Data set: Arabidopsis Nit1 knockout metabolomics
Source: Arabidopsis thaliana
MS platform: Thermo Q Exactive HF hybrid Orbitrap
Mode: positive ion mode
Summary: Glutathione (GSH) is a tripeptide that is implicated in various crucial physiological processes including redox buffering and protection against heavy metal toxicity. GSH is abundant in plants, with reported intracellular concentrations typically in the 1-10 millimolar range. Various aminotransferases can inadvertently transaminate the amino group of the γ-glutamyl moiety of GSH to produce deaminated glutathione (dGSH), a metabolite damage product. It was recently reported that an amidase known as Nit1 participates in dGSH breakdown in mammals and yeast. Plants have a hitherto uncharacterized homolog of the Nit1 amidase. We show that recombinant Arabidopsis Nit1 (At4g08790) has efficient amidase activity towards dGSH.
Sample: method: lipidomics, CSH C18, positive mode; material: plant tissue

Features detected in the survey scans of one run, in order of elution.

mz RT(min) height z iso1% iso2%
554.5152 5.14 2.3e6 1 39 -
179.3833 5.14 1.6e6 - - -
717.4520 5.14 1.6e6 - - -
803.6280 5.14 6.9e5 - - -
716.8725 5.14 6.2e5 - - -
923.5178 5.15 5.0e6 1 74 33
196.1488 5.15 4.6e6 2 13 -
196.3995 5.15 2.2e6 - - -
413.8019 5.15 1.1e6 2 66 -
304.2123 5.15 8.5e5 - - -
922.6432 5.15 7.3e5 - - -
196.3937 5.16 3.3e6 - - -
184.0736 5.16 9.1e5 - - -
784.9879 5.16 5.6e5 - - -
806.5679 5.18 5.1e6 1 48 -
619.5304 5.19 4.8e6 1 46 10
756.5546 5.19 1.5e6 1 53 -
341.3056 5.19 1.5e6 1 17 -
826.5968 5.19 1.5e6 - - -
335.2586 5.19 1.4e6 - - -
772.5866 5.19 4.8e6 1 49 10
556.5309 5.19 4.1e6 1 47 -
601.5196 5.19 1.6e6 1 31 -
764.5236 5.19 1.6e6 1 52 -
868.6443 5.19 1.1e6 1 59 -
986.6794 5.19 8.5e5 1 71 -
643.5308 5.19 7.5e5 1 31 -
185.6314 5.19 6.7e5 - - -
854.6285 5.19 5.7e5 - - -
827.5642 5.20 2.1e6 1 54 -
165.0913 5.20 1.1e6 - - -
816.6505 5.20 9.6e5 - - -
611.5565 5.20 9.3e5 1 45 -
801.5504 5.20 8.5e5 1 39 -
894.6229 5.20 8.4e5 - - -
892.6522 5.20 6.6e5 1 54 -
393.2800 5.21 8.8e5 2 43 -
580.4947 5.21 6.2e5 - - -
214.0744 5.21 5.9e5 - - -
214.1020 5.21 1.2e6 - - -
219.0479 5.21 7.5e5 - - -
650.5887 5.22 5.5e5 - - -
885.5546 5.25 4.4e6 - - -
836.6372 5.25 8.1e5 1 42 -
994.6292 5.26 1.5e6 - - -
214.1010 5.26 1.2e6 - - -
216.0958 5.26 7.9e5 - - -
749.5341 5.28 4.3e6 1 43 -
906.5164 5.28 4.2e6 - - -
226.8767 5.28 3.0e6 2 37 -
886.5569 5.28 2.9e6 - - -
826.5968 5.28 2.5e6 1 43 12
227.1273 5.28 2.3e6 2 15 -
800.6558 5.28 2.2e6 1 60 -
226.8839 5.28 1.9e6 2 35 -
227.1345 5.28 1.5e6 - - -
921.5029 5.28 1.4e6 1 72 40
995.6335 5.28 1.2e6 - - -
484.4522 5.28 1.1e6 1 46 -
953.6176 5.29 5.3e6 1 60 23
948.6628 5.29 3.6e6 1 61 20
792.5618 5.29 9.1e5 1 39 -
193.1431 5.29 7.1e5 - - -
695.4651 5.29 5.8e5 1 27 -
814.5596 5.29 1.2e6 - - -
704.5235 5.30 4.2e6 1 28 -
953.5299 5.30 4.2e6 1 75 40
690.5086 5.30 1.7e6 1 41 -
575.5048 5.30 6.7e5 1 42 -
744.6010 5.30 5.8e5 - - -
580.4945 5.31 3.9e6 1 38 8
301.1413 5.31 1.8e6 - - -
747.6106 5.31 1.5e6 1 51 20
905.5805 5.31 3.5e6 1 61 19
758.5702 5.31 2.3e6 1 47 -
185.6314 5.31 2.0e6 2 12 -
765.6186 5.31 1.9e6 - - -
601.5194 5.31 1.4e6 1 39 -
185.6367 5.31 1.3e6 2 12 -
185.8822 5.31 9.9e5 - - -
714.5076 5.31 9.4e5 1 47 -
585.4506 5.31 8.0e5 - - -
611.4652 5.31 6.8e5 1 63 -
185.8875 5.31 6.0e5 - - -
866.5905 5.31 6.0e5 1 66 -
780.5535 5.31 5.6e5 1 41 -
606.5102 5.32 4.1e6 1 43 13
756.5545 5.32 3.7e6 1 49 -
889.5122 5.32 3.1e6 1 70 35
887.5689 5.32 2.9e6 1 60 18
751.5340 5.32 2.8e6 1 44 11
746.5746 5.32 1.7e6 1 51 -
888.6307 5.32 1.6e6 1 49 -
685.5542 5.32 1.1e6 1 52 -
436.3426 5.32 9.6e5 - - -
805.6112 5.32 5.9e5 1 52 -
820.5851 5.32 5.8e5 1 58 -
325.2210 5.33 7.6e5 - - -
209.0811 5.33 6.0e5 - - -
605.5152 5.34 7.0e5 - - -
